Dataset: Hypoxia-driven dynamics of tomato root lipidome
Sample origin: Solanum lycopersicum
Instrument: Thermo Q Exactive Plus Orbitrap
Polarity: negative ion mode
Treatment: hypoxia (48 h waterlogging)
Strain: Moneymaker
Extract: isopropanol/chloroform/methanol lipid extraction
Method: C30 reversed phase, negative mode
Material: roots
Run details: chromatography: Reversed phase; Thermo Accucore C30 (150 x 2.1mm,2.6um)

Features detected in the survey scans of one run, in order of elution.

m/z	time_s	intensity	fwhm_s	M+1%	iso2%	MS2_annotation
104.9525	53	2.0e6	10	-	-
491.1411	53	1.8e6	13	21	-	Gaultherin, C19H26O12 [M+HCOO]-
142.9975	53	1.7e6	14	-	-
191.0191	53	1.5e6	10	-	-
196.9465	53	1.2e6	11	-	-
248.9606	53	1.1e6	8	-	-
481.1123	53	9.0e5	10	-	-
120.9264	53	8.8e5	11	-	-
113.9877	53	8.6e5	11	-	-
358.0831	53	7.7e5	13	-	-
238.9317	53	7.5e5	6	-	-
439.1169	53	7.3e5	8	-	-	C21H24ClO8-
483.0704	53	7.0e5	10	-	-
397.1275	53	6.4e5	8	20	-
129.0182	54	3.6e6	14	-	-
108.9006	54	1.9e6	8	-	-
129.0545	54	1.8e6	14	-	-
110.8977	54	1.2e6	8	-	-
226.9962	54	1.0e6	10	-	-
254.9058	54	9.1e5	8	-	-
319.0674	54	7.4e5	10	-	-
345.0750	54	6.8e5	10	26	36
251.0409	56	1.5e7	13	9	2
332.0594	56	3.2e6	11	11	32
407.1565	56	8.8e5	13	26	-	C17H27O11-
131.0338	56	8.7e5	14	-	-
279.0724	57	2.9e7	14	11	2
128.9584	57	1.4e7	13	3	9
219.0144	57	1.3e7	14	8	2
233.0666	57	7.4e6	13	9	-
342.0881	57	4.5e6	13	13	4	C12H16N5O5S-
134.0460	57	1.1e6	13	-	-
449.1459	57	1.0e6	14	34	-
111.0074	57	8.7e5	14	-	-
447.0937	59	3.7e6	16	23	5
355.1038	59	2.7e6	14	17	-
312.1245	59	1.1e6	14	-	-
282.1138	59	9.8e5	13	-	-
321.1460	59	8.6e5	14	22	-
309.1197	59	8.2e5	13	-	-
265.1197	59	7.7e5	10	-	-
431.1927	59	7.0e5	14	-	-
431.0987	59	6.7e5	14	22	-
447.1880	59	6.6e5	13	-	-
145.0496	59	6.5e5	18	-	-
121.0283	61	1.9e7	8	8	-
161.0235	61	5.0e6	8	10	28
553.1148	61	3.8e6	11	31	-	C31H21O10-
187.0969	61	3.2e6	10	11	-
211.0972	61	3.0e6	10	9	-
137.0233	61	2.8e6	10	8	-
417.2136	61	2.1e6	8	18	-
173.0812	61	1.9e6	14	9	-
171.1019	61	1.9e6	10	12	-
479.2138	61	1.3e6	8	-	-	C21H35O12-
323.1867	61	1.2e6	11	17	-	C18H27O5-
242.1761	61	1.2e6	8	-	-
147.0441	61	1.2e6	8	-	-
199.0971	61	1.1e6	10	-	-
320.2234	61	1.0e6	8	-	-
541.1156	61	1.0e6	16	37	-
151.0390	61	9.1e5	10	-	-
433.2089	61	8.7e5	13	23	-
467.2138	61	8.6e5	8	-	-
341.1972	61	8.1e5	10	-	-
337.1510	61	7.9e5	10	-	-
555.1304	61	7.4e5	14	36	-
493.2295	61	6.8e5	8	-	-
315.1276	62	1.0e7	10	15	5
185.0812	62	6.1e6	8	11	-
537.0831	62	5.6e6	13	31	-
429.1688	62	4.7e6	8	-	-
481.2295	62	4.2e6	8	26	-	C21H37O12-
219.1751	62	3.2e6	10	19	-
329.2337	62	2.5e6	10	23	-
325.2024	62	2.3e6	14	19	-	C18H29O5-
551.0989	62	2.2e6	13	34	-
327.2181	62	2.1e6	11	18	-
241.0870	62	1.9e6	8	18	13
235.1702	62	1.7e6	8	17	-	C15H23O2-
431.1654	62	1.7e6	8	-	-
145.0860	62	1.7e6	8	-	-
236.0927	62	1.3e6	8	-	-
201.1127	62	1.2e6	10	-	-
297.1709	62	1.1e6	13	-	-
215.1285	62	1.0e6	8	-	-
131.0702	62	1.0e6	10	-	-
347.0599	62	8.2e5	16	-	-
159.0653	62	7.7e5	14	-	-
255.1239	62	7.4e5	11	-	-
497.2244	62	7.2e5	6	-	-
171.0655	62	7.0e5	11	-	-
539.0990	64	6.0e6	14	31	-
138.0186	64	5.6e6	8	-	-
483.2454	64	2.6e6	8	26	-
169.0862	64	1.7e6	10	-	-
159.1017	64	1.6e6	10	-	-
307.1554	64	1.0e6	11	-	-	C17H23O5-
295.1553	64	8.8e5	13	21	-	C16H23O5-
269.1397	64	7.7e5	18	-	-	C14H21O5-
